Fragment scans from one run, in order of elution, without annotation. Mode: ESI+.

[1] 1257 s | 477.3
peak_mz: 459.3 355.1 419.2 441.4 417.3 477.3 403.2 389.4 433.3 431.0
height: 100 30 24 16 15 13 13 12 12 11

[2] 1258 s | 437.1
peak_mz: 419.2 265.2 401.3 291.2 197.0 383.3 391.2 373.3 283.2 267.2
height: 100 44 36 19 11 9 9 9 8 7

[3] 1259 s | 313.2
peak_mz: 295.1 268.2 252.1 113.0 267.1 253.1 277.2 255.1 183.1 239.1
height: 100 95 39 29 26 21 20 19 19 14

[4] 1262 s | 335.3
peak_mz: 317.2 277.1 275.2 299.1 276.3 274.4 123.0 195.1 291.2 247.1
height: 100 24 16 13 13 13 10 10 9 9

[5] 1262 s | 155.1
peak_mz: 136.9 113.8 108.9 113.0 94.9 111.0 97.0 126.9 123.0 99.0
height: 100 82 55 29 25 22 18 11 10 10

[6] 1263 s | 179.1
peak_mz: 136.9 160.9 151.0 120.9 137.8 122.9 118.9 94.8 108.9 133.0
height: 100 67 29 26 23 22 8 8 7 7

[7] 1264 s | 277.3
peak_mz: 235.1 259.2 241.1 231.1 221.2 149.0 135.0 161.0 219.1 177.0
height: 100 60 24 14 13 12 12 12 9 9

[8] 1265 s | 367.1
peak_mz: 349.2 307.3 237.2 309.2 321.2 265.3 136.9 251.2 308.4 267.0
height: 100 28 22 18 18 15 15 14 14 10

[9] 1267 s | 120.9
peak_mz: 92.9 121.0 105.0 78.8
height: 100 52 29 7

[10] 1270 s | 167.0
peak_mz: 148.9 124.9 138.9 122.9 120.9 108.9 106.9 125.8 94.9 110.9
height: 100 37 35 33 31 30 27 22 19 16

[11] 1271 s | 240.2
peak_mz: 109.0 183.1 94.9 240.1 222.1 82.9 122.9 81.0 199.0 165.0
height: 100 97 72 71 41 29 22 16 15 13

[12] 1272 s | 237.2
peak_mz: 219.0 177.1 179.0 201.0 195.9 163.1 123.0 191.0 160.9 181.1
height: 100 25 21 19 17 16 16 14 13 12

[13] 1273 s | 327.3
peak_mz: 186.1 309.1 187.1 327.2 267.1 291.3 282.3 253.2 266.2 281.1
height: 100 54 39 19 17 13 11 10 10 9

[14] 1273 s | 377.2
peak_mz: 258.1 308.2 359.1 240.1 195.3 319.1 267.1 198.1 255.0 120.0
height: 100 23 20 14 8 8 6 6 6 5

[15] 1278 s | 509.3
peak_mz: 491.2 449.2 463.4 379.3 421.3 435.1 403.3 349.3 473.2 419.5
height: 100 43 39 34 34 32 23 20 19 18

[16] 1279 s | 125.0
peak_mz: 106.9 96.8 124.9 82.8 80.9 68.9 78.8
height: 100 64 21 15 10 5 4

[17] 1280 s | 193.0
peak_mz: 175.0 122.9 151.0 137.0 108.9 147.0 165.0 134.9 132.9 94.9
height: 100 61 59 45 36 32 31 30 22 13

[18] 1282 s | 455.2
peak_mz: 437.3 414.0 325.1 313.1 419.3 395.1 339.2 381.2 401.2 209.1
height: 100 29 28 22 22 22 22 19 19 19

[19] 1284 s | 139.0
peak_mz: 121.0 96.8 139.1 110.9 95.0 97.9 92.9 68.9 80.9 78.9
height: 100 59 34 29 20 14 14 6 5 4

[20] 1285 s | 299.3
peak_mz: 268.3 281.1 99.0 271.2 282.2 238.1 254.3 253.2 239.1 116.9
height: 100 86 54 43 39 36 31 21 16 13

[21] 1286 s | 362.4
peak_mz: 241.2 242.2 120.0 119.0 243.3 240.3 344.2 244.2 345.2 301.2
height: 100 82 59 49 26 21 21 15 12 10

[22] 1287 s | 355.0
peak_mz: 267.0 337.2 313.1 319.1 314.1 284.7 336.2 295.2 331.9 338.9
height: 100 21 20 12 11 9 8 7 5 5

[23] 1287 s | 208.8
peak_mz: 190.9 167.9 167.0 152.9 135.0 163.1 148.9 151.1 121.0 181.1
height: 100 39 33 25 23 20 20 15 14 11

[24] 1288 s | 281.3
peak_mz: 263.1 245.1 223.0 235.1 221.0 207.1 217.1 192.9 149.2 266.2
height: 100 41 36 28 25 17 15 14 13 13

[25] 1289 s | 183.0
peak_mz: 165.0 104.9 122.9 141.9 137.0 155.0 140.9 109.0 113.0 106.9
height: 100 87 74 28 23 21 20 19 13 10

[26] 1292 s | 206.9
peak_mz: 189.0 165.9 164.9 161.1 149.0 179.1 147.1 151.0 119.0 162.9
height: 100 80 23 21 20 19 16 11 8 8

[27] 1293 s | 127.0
peak_mz: 109.0 98.9 84.8 82.9 127.0 56.9 80.9
height: 100 15 13 6 6 5 4

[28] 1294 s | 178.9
peak_mz: 137.0 161.0 137.8 120.9 151.1 123.0 135.0 109.1 119.0 132.9
height: 100 71 31 21 20 15 13 11 10 10

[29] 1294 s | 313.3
peak_mz: 295.1 268.3 252.1 282.2 277.1 113.1 257.1 296.3 253.2 181.0
height: 100 76 25 20 14 13 13 13 12 11

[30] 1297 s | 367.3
peak_mz: 349.2 307.2 331.3 279.0 237.0 309.1 321.1 223.2 293.3 267.1
height: 100 42 32 30 26 22 20 17 15 14

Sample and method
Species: Withania somnifera
Acquired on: LTQ XL
Material: root extract
Project: Analysis of botanicals and botanical supplements by LC-MS/MS-based molecular networking: approaches for annotating plant metabolites and authentication
